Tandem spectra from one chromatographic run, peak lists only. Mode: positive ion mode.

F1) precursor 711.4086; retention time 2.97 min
# m/e, RA [%]
297.132, 3.0
351.214, 8.0
379.203, 6.1
381.226, 3.4
385.158, 2.7
395.236, 15.3
396.242, 4.0
409.171, 9.2
435.277, 5.6
535.294, 3.2
633.357, 4.6
693.391, 3.5
695.375, 8.0
696.381, 3.9
711.409, 100.0

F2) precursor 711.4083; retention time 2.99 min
# m/e, RA [%]
299.119, 2.8
339.156, 1.8
347.158, 1.7
349.227, 1.9
351.215, 5.5
352.224, 1.6
377.221, 1.5
379.215, 2.1
385.162, 2.3
395.239, 17.0
396.248, 4.4
417.270, 1.7
435.273, 4.4
436.266, 1.9
437.191, 7.9
499.228, 1.9
613.301, 1.7
633.360, 5.0
634.370, 2.2
693.389, 1.8
695.376, 5.0
697.395, 1.5
709.397, 2.0
711.409, 100.0

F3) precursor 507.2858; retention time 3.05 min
# m/e, RA [%]
153.099, 12.8
179.080, 12.8
195.111, 16.1
197.092, 27.1
207.113, 19.2
209.129, 16.6
225.131, 16.4
249.159, 16.9
251.143, 15.5
259.147, 11.8
267.174, 41.8
275.146, 12.2
277.158, 50.9
278.159, 12.7
293.155, 19.8
295.169, 41.7
296.172, 14.0
309.184, 17.8
319.170, 25.2
430.233, 12.5
453.252, 13.7
454.240, 17.8
460.247, 15.8
471.263, 33.9
472.257, 27.2
489.274, 100.0
490.275, 42.7
507.284, 85.7

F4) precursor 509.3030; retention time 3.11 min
# m/e, RA [%]
153.096, 24.4
154.082, 15.3
179.079, 14.1
197.093, 25.3
207.112, 25.4
209.130, 25.7
225.133, 14.1
235.146, 16.4
251.174, 17.6
261.164, 26.7
267.174, 16.5
269.190, 22.7
277.160, 31.8
279.174, 54.7
280.178, 16.6
295.168, 18.2
297.184, 17.0
321.185, 26.0
405.254, 15.0
406.244, 14.2
455.269, 25.5
456.259, 41.5
463.292, 19.3
473.279, 78.0
474.274, 43.8
491.290, 100.0
492.290, 32.0
509.302, 90.0

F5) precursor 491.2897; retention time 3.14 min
# m/e, RA [%]
173.091, 5.8
194.997, 4.8
325.277, 22.3
326.277, 7.6
427.217, 15.7
445.232, 100.0
446.236, 32.5
447.240, 4.9
488.272, 4.2

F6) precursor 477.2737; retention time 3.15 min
# m/e, RA [%]
194.999, 3.0
313.274, 58.3
314.277, 7.8
415.215, 12.6
416.217, 3.8
433.233, 100.0
434.234, 21.4
435.242, 3.2

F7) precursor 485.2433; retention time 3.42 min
# m/e, RA [%]
313.273, 15.1
314.281, 4.5
341.307, 4.3
467.226, 11.7
485.241, 100.0

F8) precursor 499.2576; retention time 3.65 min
# m/e, RA [%]
327.286, 46.6
379.162, 100.0
483.254, 71.7

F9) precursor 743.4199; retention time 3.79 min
# m/e, RA [%]
437.247, 2.8
743.419, 100.0

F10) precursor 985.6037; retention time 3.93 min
# m/e, RA [%]
281.191, 5.5
475.297, 13.5
476.295, 5.2
493.305, 100.0
494.309, 38.8
495.306, 5.6

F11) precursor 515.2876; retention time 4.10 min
# m/e, RA [%]
379.282, 4.0
497.280, 7.8
515.290, 100.0

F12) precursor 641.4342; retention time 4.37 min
# m/e, RA [%]
301.213, 5.2
641.437, 100.0

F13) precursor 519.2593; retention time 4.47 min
# m/e, RA [%]
515.290, 9.5
516.303, 13.4
519.260, 100.0

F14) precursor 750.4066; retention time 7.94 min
# m/e, RA [%]
653.312, 3.3
693.350, 6.0
694.349, 6.3
695.351, 3.5
709.381, 100.0
710.382, 42.4
711.379, 41.2
712.390, 10.5

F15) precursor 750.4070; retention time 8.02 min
# m/e, RA [%]
653.326, 2.1
693.345, 8.7
694.356, 3.5
695.342, 3.2
709.379, 100.0
710.381, 44.6
711.379, 53.1
712.381, 15.1

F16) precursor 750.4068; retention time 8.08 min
# m/e, RA [%]
653.312, 3.5
693.351, 9.7
694.347, 4.0
695.344, 6.4
709.379, 100.0
710.385, 51.8
711.383, 42.7
712.383, 9.2

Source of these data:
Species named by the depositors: Actnobacteria
MS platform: Bruker micrOTOF-QII
Preparation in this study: Marine actinobacterial strains cultured and extracted; analysed by LC-MS on a Bruker micrOTOF-QII.
Strain: CNJ923
Method: Bruker micrOTOF-QII LC-MS
Data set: Actinobacteria - 1000Strains
